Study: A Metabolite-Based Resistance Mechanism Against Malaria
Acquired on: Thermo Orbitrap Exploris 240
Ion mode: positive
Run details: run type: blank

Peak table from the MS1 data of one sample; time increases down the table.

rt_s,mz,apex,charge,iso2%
2,129.0656,1.0e5,-,-
2,87.0550,6.9e4,-,-
2,200.0001,5.6e4,-,-
2,182.9902,5.4e4,-,-
2,156.0764,3.8e4,-,-
2,182.9806,3.3e4,-,-
2,170.0921,1.7e4,-,-
3,113.0707,1.2e5,-,-
3,70.0650,9.6e4,-,-
3,99.0550,8.5e4,-,-
3,140.0816,8.5e4,-,-
3,86.0836,5.8e4,-,-
3,119.0812,2.8e4,-,-
3,130.0972,2.8e4,-,-
3,109.0757,2.7e4,-,-
3,181.1080,1.1e4,-,-
4,332.3182,2.0e4,-,-
4,274.1460,1.3e4,-,-
5,101.0594,1.1e4,-,-
5,312.2528,1.1e4,-,-
6,210.1346,1.5e4,-,-
6,262.0732,1.4e4,-,-
7,152.0703,1.3e4,-,-
7,260.1258,1.1e4,-,-
7,388.2686,9.7e3,-,-
8,171.1205,1.1e4,-,-
9,216.9807,1.6e4,-,-
9,128.1067,9.5e3,-,-
9,382.2428,9.5e3,-,-
9,192.1590,9.4e3,-,-
10,259.1225,5.0e4,-,-
10,367.2682,1.4e4,-,-
10,312.3255,1.2e4,-,-
10,227.1274,1.2e4,-,-
11,173.0780,2.1e4,-,-
11,356.8405,1.1e4,-,-
11,270.1906,1.1e4,-,-
11,145.1332,1.1e4,-,-
11,393.2969,9.8e3,-,-
12,546.3732,1.6e4,-,-
12,145.9539,1.5e4,-,-
12,214.1797,1.2e4,-,-
12,142.1223,1.1e4,-,-
12,152.1067,9.9e3,-,-
12,272.1851,9.5e3,-,-
13,284.9102,4.4e4,-,-
13,182.0219,1.3e4,-,-
13,325.9367,1.2e4,-,-
13,275.1096,1.1e4,-,-
13,186.1484,1.0e4,-,-
14,393.3382,9.9e4,-,-
14,217.1041,2.0e4,-,-
14,211.1688,1.3e4,-,-
14,269.2582,1.1e4,-,-
14,229.2714,9.8e3,-,-
15,286.9053,1.8e4,-,-
15,440.3572,1.2e4,-,-
15,179.1175,9.6e3,-,-
15,274.1644,9.5e3,-,-
16,273.1381,1.1e5,-,-
16,288.1569,1.6e4,-,-
16,408.3311,1.2e4,-,-
16,227.1750,1.2e4,-,-
16,270.1543,1.0e4,-,-
16,87.0914,9.4e4,-,-
16,81.0445,8.3e4,-,-
16,86.0791,7.9e4,-,-
16,103.0863,6.7e4,-,-
16,87.0550,5.3e4,-,-
16,163.0975,2.1e4,-,-
16,394.3417,2.1e4,-,-
16,173.1069,1.2e4,-,-
16,193.1430,1.2e4,-,-
16,358.2064,1.1e4,-,-
16,102.0740,1.0e4,-,-
16,425.2864,1.0e4,-,-
17,210.1114,1.4e4,-,-
17,169.0968,1.0e4,-,-
17,297.2416,9.7e3,-,-
18,233.1855,1.1e4,-,-
18,385.2982,1.0e4,-,-
18,176.9517,1.0e4,-,-
18,225.1956,9.7e3,-,-
19,256.2266,1.3e4,-,-
19,272.1853,1.2e4,-,-
19,402.2325,1.1e4,-,-
19,410.3467,9.4e3,-,-
21,124.0754,1.1e4,-,-
21,80.9476,1.1e4,-,-
21,233.0780,9.7e3,-,-
22,388.3161,1.6e4,-,-
24,86.0791,8.5e4,-,-
24,103.0863,7.3e4,-,-
24,87.0550,4.0e4,-,-
24,156.0764,3.6e4,-,-
24,179.0924,3.1e4,-,-
24,86.0836,2.5e4,-,-
24,332.3436,1.9e4,-,-
24,187.9839,1.3e4,-,-
24,296.2424,9.6e3,-,-
25,119.0812,1.7e4,-,-
25,177.1132,1.0e4,-,-
25,440.3572,1.0e4,-,-
26,225.1263,9.5e3,-,-
27,113.0706,1.0e5,-,-
27,140.0815,7.4e4,-,-
27,99.0550,6.5e4,-,-
27,112.0866,4.7e4,-,-
27,153.1131,3.8e4,-,-
27,71.0602,2.8e4,-,-
27,68.0493,2.8e4,-,-
27,96.0553,1.7e4,-,-
27,149.0818,1.7e4,-,-
27,166.0971,1.2e4,-,-
27,344.2421,1.1e4,-,-
28,126.1022,8.5e4,-,-
28,223.1537,1.6e4,-,-
28,130.0972,1.5e4,-,-
28,163.1325,1.3e4,-,-
28,222.0976,1.2e4,-,-
28,192.9758,1.0e4,-,-
28,268.1036,1.0e4,-,-
29,494.8106,1.6e4,-,-
29,277.1042,1.1e4,-,-
29,290.1957,9.5e3,-,-
30,234.2211,1.1e4,-,-
30,185.1280,9.4e3,-,-
31,198.1848,1.2e4,-,-
32,332.3179,1.9e4,-,-
32,208.1328,1.3e4,-,-
32,832.2381,1.3e4,-,-
32,253.1641,1.2e4,-,-
32,188.9572,1.2e4,-,-
32,304.2112,1.1e4,-,-
32,546.8746,1.1e4,-,-
32,688.5188,1.0e4,-,-
32,329.0043,9.9e3,-,-
33,288.1799,1.3e4,-,-
33,272.1851,1.1e4,-,-
33,144.1016,1.1e4,-,-
33,316.2475,1.0e4,-,-
33,231.0834,1.0e4,-,-
33,196.1327,9.6e3,-,-
35,394.3444,1.1e4,-,-
35,391.3410,9.8e3,-,-
36,102.0547,9.7e3,-,-
36,179.1175,9.6e3,-,-
38,81.0445,6.7e4,-,-
38,163.0975,1.4e4,-,-
38,201.9753,1.3e4,-,-
38,213.1593,9.7e3,-,-
40,332.3203,1.5e4,-,-
41,383.3301,1.0e4,-,-
42,524.3599,1.7e4,-,-
42,142.1223,1.0e4,-,-
42,721.5048,5.0e4,-,-
42,776.2301,4.5e4,-,-
42,778.2286,3.7e4,-,-
43,601.4382,1.3e5,2,-
43,702.2121,1.2e5,1,-
43,558.3776,1.1e5,-,-
43,571.4277,1.0e5,2,-
43,703.5063,9.4e4,2,-
43,667.4776,9.2e4,2,-
43,549.4147,8.9e4,2,-
43,544.3619,8.2e4,-,-
43,747.5318,5.9e4,-,-
43,689.4907,5.7e4,2,-
43,733.5160,5.2e4,2,-
43,527.4016,5.0e4,2,-
44,579.4254,1.2e5,2,-
44,659.4798,1.2e5,2,-
44,628.4979,1.1e5,-,-
44,623.4511,1.0e5,2,-
44,747.5903,9.4e4,-,-
44,467.2783,9.3e4,-,-
44,645.4644,9.2e4,2,-
44,535.3992,8.5e4,2,-
44,354.3359,8.0e4,-,-
44,681.9945,7.9e4,-,-
44,513.3860,7.5e4,-,-
44,557.4120,7.2e4,-,-
44,527.3357,7.0e4,-,-
44,516.3306,6.2e4,-,-
44,840.5779,6.0e4,-,-
44,672.5243,6.0e4,-,-
44,319.1897,5.4e4,-,-
44,133.0987,5.1e4,-,-
44,171.1012,4.7e4,-,-
44,711.5032,4.7e4,-,-
44,702.5346,4.6e4,-,-
44,279.1585,3.2e4,-,-
44,209.1532,2.7e4,-,-
44,219.1738,2.6e4,-,-
45,713.5837,1.1e5,-,-
45,658.5082,1.0e5,1,-
45,376.3415,9.8e4,-,-
45,151.0961,9.1e4,-,-
45,363.3097,8.8e4,-,-
45,366.3206,8.5e4,-,-
